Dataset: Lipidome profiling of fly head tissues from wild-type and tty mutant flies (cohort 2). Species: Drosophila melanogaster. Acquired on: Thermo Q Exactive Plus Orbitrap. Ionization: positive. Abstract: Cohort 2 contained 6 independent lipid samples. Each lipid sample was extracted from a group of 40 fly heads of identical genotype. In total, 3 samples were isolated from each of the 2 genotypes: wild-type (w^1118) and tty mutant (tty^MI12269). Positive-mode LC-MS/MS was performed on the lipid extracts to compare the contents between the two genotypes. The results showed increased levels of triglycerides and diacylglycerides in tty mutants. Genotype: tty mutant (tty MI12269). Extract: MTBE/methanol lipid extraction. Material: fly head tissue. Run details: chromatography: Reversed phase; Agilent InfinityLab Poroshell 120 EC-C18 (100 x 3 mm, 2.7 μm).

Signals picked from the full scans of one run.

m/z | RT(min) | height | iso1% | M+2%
354.276 | 8.49 | 3.6e5 | - | -
615.370 | 8.49 | 3.2e5 | - | -
567.249 | 8.49 | 3.1e5 | - | -
576.201 | 8.49 | 2.7e5 | 29 | -
367.267 | 8.49 | 2.7e5 | - | -
392.263 | 8.49 | 2.7e5 | - | -
765.399 | 8.49 | 2.7e5 | 43 | -
546.270 | 8.49 | 2.6e5 | - | -
759.391 | 8.49 | 2.3e5 | - | -
471.271 | 8.49 | 2.3e5 | - | -
652.418 | 8.49 | 1.9e5 | 57 | -
504.271 | 8.49 | 1.9e5 | - | -
611.418 | 8.49 | 1.8e5 | - | -
691.932 | 8.49 | 1.8e5 | 56 | -
582.210 | 8.49 | 1.6e5 | - | -
619.402 | 8.49 | 1.6e5 | - | -
459.189 | 8.49 | 1.6e5 | - | -
327.381 | 8.49 | 1.5e5 | - | -
600.311 | 8.49 | 1.4e5 | - | -
608.392 | 8.49 | 1.4e5 | - | -
556.405 | 8.49 | 1.3e5 | - | -
669.919 | 8.49 | 1.3e5 | 122 | -
668.444 | 8.50 | 2.1e5 | 43 | -
584.399 | 8.50 | 1.6e5 | - | -
407.282 | 8.51 | 6.4e5 | - | -
435.314 | 8.51 | 4.9e5 | - | -
330.336 | 8.51 | 4.5e5 | 19 | -
537.339 | 8.51 | 3.8e5 | - | -
645.930 | 8.51 | 3.7e5 | 42 | -
420.295 | 8.51 | 2.5e5 | - | -
651.222 | 8.51 | 2.4e5 | - | -
615.450 | 8.51 | 2.1e5 | - | -
1043.556 | 8.51 | 1.9e5 | 48 | -
494.316 | 8.51 | 1.8e5 | - | -
440.321 | 8.51 | 1.5e5 | - | -
392.290 | 8.51 | 1.5e5 | - | -
540.373 | 8.52 | 2.5e5 | - | -
381.256 | 8.52 | 1.6e5 | - | -
703.452 | 8.52 | 1.3e5 | - | -
566.246 | 8.53 | 1.0e6 | - | -
438.261 | 8.53 | 5.4e5 | 23 | -
623.917 | 8.53 | 3.0e5 | - | -
588.228 | 8.53 | 2.5e5 | - | -
389.111 | 8.53 | 2.2e5 | - | -
1140.558 | 8.53 | 1.3e5 | - | -
366.263 | 8.54 | 1.1e6 | - | -
774.556 | 8.54 | 1.0e6 | 46 | -
600.467 | 8.54 | 6.6e5 | 33 | -
493.312 | 8.54 | 5.8e5 | - | -
667.441 | 8.54 | 5.3e5 | 86 | -
409.234 | 8.54 | 5.2e5 | - | -
645.428 | 8.54 | 4.4e5 | 36 | -
380.279 | 8.54 | 3.7e5 | - | -
433.234 | 8.54 | 2.9e5 | - | -
566.389 | 8.54 | 2.5e5 | - | -
324.216 | 8.54 | 2.0e5 | - | -
383.144 | 8.54 | 1.6e5 | - | -
512.379 | 8.54 | 1.5e5 | - | -
616.374 | 8.54 | 1.5e5 | - | -
610.415 | 8.55 | 3.9e5 | - | -
411.093 | 8.55 | 1.9e5 | - | -
344.225 | 8.55 | 1.7e5 | - | -
491.276 | 8.57 | 7.7e5 | 28 | -
531.268 | 8.57 | 5.3e5 | 22 | -
438.357 | 8.57 | 2.9e5 | - | -
571.424 | 8.57 | 2.5e5 | - | -
545.329 | 8.57 | 2.2e5 | - | -
571.344 | 8.57 | 2.1e5 | - | -
431.216 | 8.58 | 1.8e5 | - | -
444.331 | 8.59 | 7.9e5 | - | -
570.420 | 8.59 | 6.9e5 | - | -
449.287 | 8.59 | 5.3e5 | - | -
510.290 | 8.59 | 4.8e5 | - | -
386.326 | 8.59 | 3.9e5 | - | -
623.415 | 8.59 | 3.6e5 | 31 | -
419.274 | 8.59 | 3.2e5 | - | -
526.313 | 8.59 | 2.4e5 | - | -
501.302 | 8.59 | 1.9e5 | - | -
575.375 | 8.59 | 1.9e5 | - | -
735.485 | 8.59 | 1.5e5 | - | -
496.347 | 8.60 | 1.9e5 | - | -
639.224 | 8.60 | 1.5e5 | - | -
566.275 | 8.61 | 1.6e5 | - | -
556.441 | 8.62 | 6.0e5 | 37 | -
510.282 | 8.62 | 1.9e5 | - | -
527.397 | 8.63 | 3.5e5 | - | -
445.335 | 8.63 | 2.6e5 | - | -
420.270 | 8.63 | 1.7e5 | - | -
327.250 | 8.63 | 1.5e5 | - | -
392.290 | 8.63 | 1.4e5 | - | -
601.402 | 8.64 | 3.1e5 | 57 | -
429.281 | 8.64 | 1.6e5 | - | -
310.206 | 8.64 | 1.4e5 | - | -
335.257 | 8.64 | 4.5e5 | - | -
470.225 | 8.64 | 2.4e5 | - | -
473.265 | 8.64 | 1.8e5 | - | -
526.394 | 8.65 | 1.1e6 | - | -
596.288 | 8.65 | 3.8e5 | - | -
531.349 | 8.65 | 3.2e5 | - | -
506.264 | 8.66 | 5.6e5 | - | -
319.224 | 8.66 | 3.1e5 | - | -
579.389 | 8.66 | 2.1e5 | 76 | -
452.321 | 8.66 | 2.0e5 | - | -
556.279 | 8.67 | 5.4e5 | - | -
321.203 | 8.67 | 1.6e5 | - | -
595.284 | 8.68 | 1.1e6 | - | -
574.306 | 8.68 | 8.7e5 | 20 | -
542.312 | 8.68 | 5.0e5 | - | -
400.305 | 8.68 | 4.2e5 | - | -
387.329 | 8.68 | 2.7e5 | - | -
408.250 | 8.68 | 2.5e5 | - | -
391.223 | 8.68 | 2.1e5 | 26 | -
688.508 | 8.68 | 1.8e5 | - | -
527.317 | 8.68 | 1.7e5 | - | -
947.535 | 8.68 | 1.5e5 | - | -
336.261 | 8.68 | 1.3e5 | - | -
556.295 | 8.69 | 8.7e5 | - | -
457.276 | 8.69 | 3.4e5 | - | -
513.418 | 8.69 | 2.1e5 | - | -
557.376 | 8.69 | 1.7e5 | - | -
488.327 | 8.69 | 1.4e5 | - | -
309.203 | 8.70 | 6.9e5 | - | -
392.339 | 8.70 | 2.9e5 | - | -
617.266 | 8.70 | 2.0e5 | - | -
336.274 | 8.70 | 1.4e5 | - | -
482.368 | 8.71 | 1.1e6 | - | -
687.507 | 8.71 | 7.7e5 | - | -
512.415 | 8.71 | 5.6e5 | - | -
385.255 | 8.71 | 2.1e5 | - | -
557.298 | 8.71 | 1.6e5 | - | -
359.272 | 8.72 | 3.3e5 | 26 | -
877.529 | 8.72 | 1.9e5 | - | -
313.177 | 8.73 | 1.1e6 | 22 | 8
571.416 | 8.73 | 2.0e5 | 42 | -
379.206 | 8.73 | 1.8e5 | - | -
483.371 | 8.74 | 3.0e5 | - | -
973.551 | 8.74 | 1.7e5 | 58 | -
570.384 | 8.74 | 1.5e5 | 55 | -
902.533 | 8.74 | 1.5e5 | - | -
311.257 | 8.75 | 1.2e6 | 21 | -
643.481 | 8.75 | 9.4e5 | 17 | -
487.324 | 8.75 | 5.6e5 | - | -
356.352 | 8.75 | 4.5e5 | - | -
402.357 | 8.75 | 4.2e5 | - | -
405.260 | 8.75 | 3.6e5 | - | -
413.250 | 8.75 | 3.4e5 | 22 | -
455.284 | 8.75 | 2.0e5 | - | -
341.229 | 8.75 | 1.9e5 | - | -
634.451 | 8.75 | 1.7e5 | - | -
691.459 | 8.75 | 1.5e5 | - | -
392.841 | 8.75 | 1.5e5 | - | -
473.344 | 8.75 | 1.3e5 | - | -
574.244 | 8.76 | 3.0e5 | - | -
521.243 | 8.76 | 2.4e5 | - | -
548.370 | 8.76 | 2.1e5 | 69 | -
557.283 | 8.76 | 1.5e5 | - | -
408.295 | 8.76 | 1.5e5 | - | -
442.352 | 8.76 | 1.4e5 | - | -
446.324 | 8.76 | 7.0e5 | - | -
372.347 | 8.76 | 3.9e5 | - | -
901.530 | 8.76 | 2.6e5 | - | -
409.288 | 8.76 | 1.6e5 | - | -
322.295 | 8.76 | 1.5e5 | - | -
557.878 | 8.76 | 1.4e5 | - | -
443.297 | 8.77 | 1.0e6 | 27 | -
951.546 | 8.77 | 8.7e5 | 45 | 20
426.348 | 8.77 | 7.7e5 | 14 | -
468.389 | 8.77 | 5.7e5 | - | -
655.315 | 8.77 | 3.9e5 | - | -
439.345 | 8.77 | 3.1e5 | - | -
514.223 | 8.77 | 2.8e5 | - | -
530.195 | 8.77 | 2.3e5 | - | -
558.267 | 8.77 | 2.2e5 | - | -
500.287 | 8.77 | 1.8e5 | - | -
650.137 | 8.77 | 1.5e5 | - | -
1048.571 | 8.77 | 1.4e5 | - | -
515.264 | 8.77 | 1.4e5 | - | -
507.268 | 8.78 | 2.7e5 | - | -
563.381 | 8.78 | 1.5e5 | - | -
520.240 | 8.79 | 9.0e5 | - | -
592.291 | 8.79 | 5.5e5 | - | -
356.279 | 8.79 | 2.5e5 | - | -
602.243 | 8.79 | 2.1e5 | - | -
504.273 | 8.79 | 2.1e5 | 60 | -
447.327 | 8.79 | 1.6e5 | - | -
1033.621 | 8.79 | 1.6e5 | 60 | -
601.283 | 8.79 | 1.6e5 | - | -
674.294 | 8.79 | 1.4e5 | - | -
973.527 | 8.79 | 1.3e5 | 61 | -
497.332 | 8.80 | 6.7e5 | - | -
969.593 | 8.80 | 3.5e5 | - | -
500.265 | 8.80 | 3.4e5 | - | -
590.425 | 8.80 | 1.5e5 | - | -
513.297 | 8.80 | 1.4e5 | - | -
438.342 | 8.81 | 1.2e6 | - | -
514.232 | 8.81 | 3.9e5 | 23 | -
647.433 | 8.81 | 2.1e5 | - | -
608.263 | 8.81 | 1.9e5 | - | -
554.389 | 8.81 | 1.5e5 | - | -
596.226 | 8.82 | 1.4e5 | - | -
576.313 | 8.83 | 2.8e5 | - | -
970.596 | 8.83 | 2.3e5 | - | -
449.266 | 8.83 | 2.0e5 | - | -
485.287 | 8.83 | 1.1e6 | 26 | -
435.250 | 8.83 | 1.1e6 | 26 | -
339.289 | 8.83 | 7.0e5 | - | -
412.341 | 8.83 | 6.5e5 | 27 | -
467.277 | 8.83 | 5.4e5 | 35 | -
479.284 | 8.83 | 4.1e5 | - | -
369.224 | 8.83 | 2.2e5 | - | -
593.295 | 8.83 | 2.1e5 | - | -
406.367 | 8.83 | 1.9e5 | - | -
392.352 | 8.83 | 1.9e5 | - | -
600.457 | 8.83 | 1.8e5 | - | -
1074.587 | 8.83 | 1.5e5 | 68 | -
314.276 | 8.83 | 1.3e5 | - | -
458.265 | 8.84 | 2.5e5 | - | -
643.282 | 8.84 | 2.0e5 | - | -
534.286 | 8.84 | 1.7e5 | - | -
504.846 | 8.84 | 1.5e5 | - | -
305.247 | 8.85 | 4.3e5 | 28 | -
313.256 | 8.85 | 1.6e5 | - | -
680.311 | 8.85 | 1.5e5 | - | -
516.807 | 8.85 | 1.4e5 | - | -
414.357 | 8.86 | 3.4e5 | 37 | -
949.528 | 8.86 | 3.0e5 | 52 | -
603.407 | 8.86 | 2.5e5 | - | -
340.292 | 8.86 | 1.9e5 | - | -
361.234 | 8.86 | 1.6e5 | - | -
317.208 | 8.87 | 7.7e5 | 23 | -
991.575 | 8.87 | 7.1e5 | 53 | -
622.303 | 8.87 | 5.0e5 | - | -
424.362 | 8.87 | 3.4e5 | - | -
546.399 | 8.87 | 1.7e5 | - | -
469.392 | 8.87 | 1.4e5 | - | -
684.212 | 8.87 | 1.4e5 | - | -
563.296 | 8.87 | 1.3e5 | - | -
312.253 | 8.88 | 6.3e5 | - | -
534.267 | 8.88 | 3.9e5 | - | -
504.344 | 8.88 | 3.5e5 | - | -
394.328 | 8.88 | 1.9e5 | - | -
526.358 | 8.88 | 1.9e5 | - | -
989.556 | 8.88 | 1.3e5 | 94 | -
394.316 | 8.89 | 1.0e6 | 34 | -
599.455 | 8.89 | 9.1e5 | - | -
1009.621 | 8.89 | 8.8e5 | 52 | 20
385.287 | 8.89 | 6.9e5 | - | -
553.372 | 8.89 | 4.1e5 | - | -
351.250 | 8.89 | 4.0e5 | - | -
1050.588 | 8.89 | 3.5e5 | 67 | -
360.362 | 8.89 | 2.8e5 | - | -
1072.569 | 8.89 | 2.3e5 | - | -
1000.569 | 8.89 | 1.8e5 | - | -
463.261 | 8.89 | 1.7e5 | - | -
429.318 | 8.89 | 1.6e5 | - | -
407.270 | 8.89 | 1.5e5 | - | -
688.520 | 8.89 | 1.5e5 | - | -
948.512 | 8.89 | 1.3e5 | - | -
490.232 | 8.89 | 7.3e5 | 40 | -
550.244 | 8.89 | 6.8e5 | 31 | -
945.592 | 8.89 | 4.8e5 | 48 | 20
683.209 | 8.89 | 3.6e5 | - | -
987.639 | 8.89 | 3.4e5 | 58 | -
482.331 | 8.89 | 3.2e5 | - | -
997.549 | 8.89 | 3.1e5 | 49 | -
678.253 | 8.89 | 2.8e5 | - | -
506.196 | 8.89 | 2.2e5 | - | -
325.234 | 8.89 | 1.7e5 | - | -
876.520 | 8.89 | 1.7e5 | - | -
483.250 | 8.89 | 1.6e5 | - | -
623.306 | 8.89 | 1.4e5 | - | -
617.348 | 8.89 | 1.3e5 | - | -
925.528 | 8.90 | 5.7e5 | 46 | -
578.243 | 8.90 | 2.9e5 | - | -
435.269 | 8.90 | 2.6e5 | - | -
946.629 | 8.90 | 2.5e5 | 80 | -
497.244 | 8.91 | 3.2e5 | - | -
539.381 | 8.91 | 1.9e5 | - | -
377.289 | 8.91 | 1.8e5 | - | -
506.273 | 8.91 | 1.7e5 | - | -
614.273 | 8.91 | 1.7e5 | - | -
1019.531 | 8.91 | 1.4e5 | - | -
975.567 | 8.92 | 8.6e5 | - | -
928.549 | 8.92 | 8.2e5 | - | -
1035.637 | 8.92 | 7.1e5 | 42 | -
785.428 | 8.92 | 6.1e5 | - | -
600.468 | 8.92 | 3.5e5 | - | -
999.567 | 8.92 | 2.8e5 | - | -
1017.590 | 8.92 | 2.4e5 | - | -
471.250 | 8.92 | 2.2e5 | 57 | -
327.229 | 8.92 | 1.7e5 | - | -
482.833 | 8.92 | 1.7e5 | - | -
510.363 | 8.92 | 1.6e5 | - | -
391.331 | 8.92 | 1.5e5 | - | -
871.071 | 8.92 | 1.4e5 | - | -
441.188 | 8.93 | 3.7e5 | 28 | -
1013.655 | 8.93 | 2.8e5 | 53 | -
386.291 | 8.93 | 2.2e5 | - | -
553.397 | 8.93 | 2.1e5 | - | -
990.655 | 8.93 | 1.7e5 | - | -
457.231 | 8.94 | 3.5e5 | - | -
448.290 | 8.94 | 3.0e5 | 32 | -
380.336 | 8.94 | 2.3e5 | - | -
947.510 | 8.94 | 1.7e5 | - | -
601.283 | 8.94 | 1.4e5 | - | -
586.328 | 8.94 | 1.3e5 | - | -
995.595 | 8.94 | 1.3e5 | - | -
426.217 | 8.95 | 1.1e6 | - | -
547.283 | 8.95 | 9.9e5 | 17 | -
434.266 | 8.95 | 8.9e5 | - | -
976.570 | 8.95 | 4.9e5 | 28 | -
417.239 | 8.95 | 3.6e5 | - | -
505.356 | 8.95 | 3.2e5 | - | -
786.432 | 8.95 | 2.5e5 | - | -
420.259 | 8.95 | 2.0e5 | - | -
502.326 | 8.95 | 2.0e5 | - | -
492.274 | 8.95 | 1.8e5 | - | -
848.556 | 8.95 | 1.7e5 | - | -
601.471 | 8.95 | 1.5e5 | - | -
1037.644 | 8.95 | 1.5e5 | - | -
329.159 | 8.96 | 9.4e5 | 18 | -
616.345 | 8.96 | 4.4e5 | - | -
333.263 | 8.96 | 3.5e5 | - | -
827.439 | 8.96 | 2.2e5 | - | -
329.268 | 8.96 | 1.5e5 | - | -
496.240 | 8.96 | 1.1e6 | - | -
902.603 | 8.96 | 3.6e5 | 47 | -
337.321 | 8.96 | 1.4e5 | - | -
350.289 | 8.97 | 8.1e5 | 17 | -
556.441 | 8.97 | 4.0e5 | - | -
583.314 | 8.97 | 3.0e5 | - | -
460.319 | 8.97 | 2.7e5 | 52 | -
527.306 | 8.97 | 2.4e5 | - | -
572.226 | 8.97 | 2.4e5 | - | -
562.244 | 8.97 | 2.2e5 | - | -
492.343 | 8.97 | 1.5e5 | - | -
504.352 | 8.98 | 9.5e5 | - | -
506.287 | 8.98 | 3.0e5 | - | -
466.337 | 8.98 | 1.8e5 | - | -
505.783 | 8.98 | 1.6e5 | - | -
502.373 | 8.98 | 1.5e5 | - | -
438.306 | 8.99 | 2.3e5 | - | -
835.549 | 8.99 | 1.4e5 | - | -
511.303 | 9.00 | 9.5e5 | 24 | 13
493.292 | 9.00 | 3.7e5 | - | -
559.381 | 9.00 | 2.8e5 | - | -
518.346 | 9.00 | 2.8e5 | - | -
420.368 | 9.00 | 1.6e5 | - | -
500.335 | 9.00 | 1.4e5 | - | -
411.250 | 9.01 | 4.1e5 | - | -
568.261 | 9.01 | 4.0e5 | - | -
321.239 | 9.01 | 3.8e5 | - | -
520.279 | 9.01 | 3.2e5 | - | -
805.032 | 9.01 | 2.3e5 | - | -
826.543 | 9.01 | 1.8e5 | 114 | -
427.220 | 9.01 | 1.7e5 | - | -
364.232 | 9.01 | 1.6e5 | - | -
586.308 | 9.01 | 1.4e5 | - | -
569.308 | 9.01 | 1.4e5 | - | -
339.193 | 9.02 | 7.9e5 | - | -
422.323 | 9.02 | 7.0e5 | 30 | -
346.331 | 9.02 | 2.6e5 | - | -
538.314 | 9.02 | 1.8e5 | - | -
574.401 | 9.02 | 7.1e5 | - | -
392.339 | 9.02 | 2.3e5 | 73 | -
560.384 | 9.02 | 1.3e5 | - | -
661.506 | 9.03 | 1.8e5 | - | -
507.217 | 9.03 | 1.8e5 | - | -
532.354 | 9.03 | 1.5e5 | - | -
512.415 | 9.04 | 5.0e5 | 45 | -
858.577 | 9.04 | 4.5e5 | - | -
953.562 | 9.04 | 3.0e5 | 63 | -
353.265 | 9.04 | 2.3e5 | - | -
537.303 | 9.04 | 1.6e5 | - | -
973.525 | 9.04 | 1.3e5 | - | -
509.278 | 9.05 | 6.6e5 | - | -
1001.582 | 9.05 | 4.9e5 | - | -
440.373 | 9.05 | 4.0e5 | 40 | -
951.543 | 9.05 | 3.5e5 | 61 | -
575.404 | 9.05 | 3.5e5 | 38 | -
484.258 | 9.05 | 2.8e5 | 46 | -
782.517 | 9.05 | 2.1e5 | 51 | -
819.506 | 9.05 | 1.9e5 | - | -
818.582 | 9.05 | 1.7e5 | - | -
504.847 | 9.05 | 1.6e5 | - | -
974.528 | 9.05 | 1.4e5 | - | -
512.406 | 9.05 | 1.3e5 | - | -
441.280 | 9.07 | 6.4e5 | - | -
391.206 | 9.07 | 4.2e5 | - | -
1003.589 | 9.07 | 1.6e5 | - | -
512.298 | 9.07 | 1.3e5 | - | -
993.590 | 9.08 | 9.4e5 | 53 | -
1035.637 | 9.08 | 5.3e5 | - | -
814.551 | 9.08 | 4.5e5 | - | -
972.611 | 9.08 | 2.5e5 | - | -
338.328 | 9.08 | 2.1e5 | 46 | -
332.279 | 9.08 | 4.4e5 | - | -
502.326 | 9.08 | 3.2e5 | - | -
813.535 | 9.08 | 2.5e5 | - | -
1017.125 | 9.08 | 2.1e5 | - | -
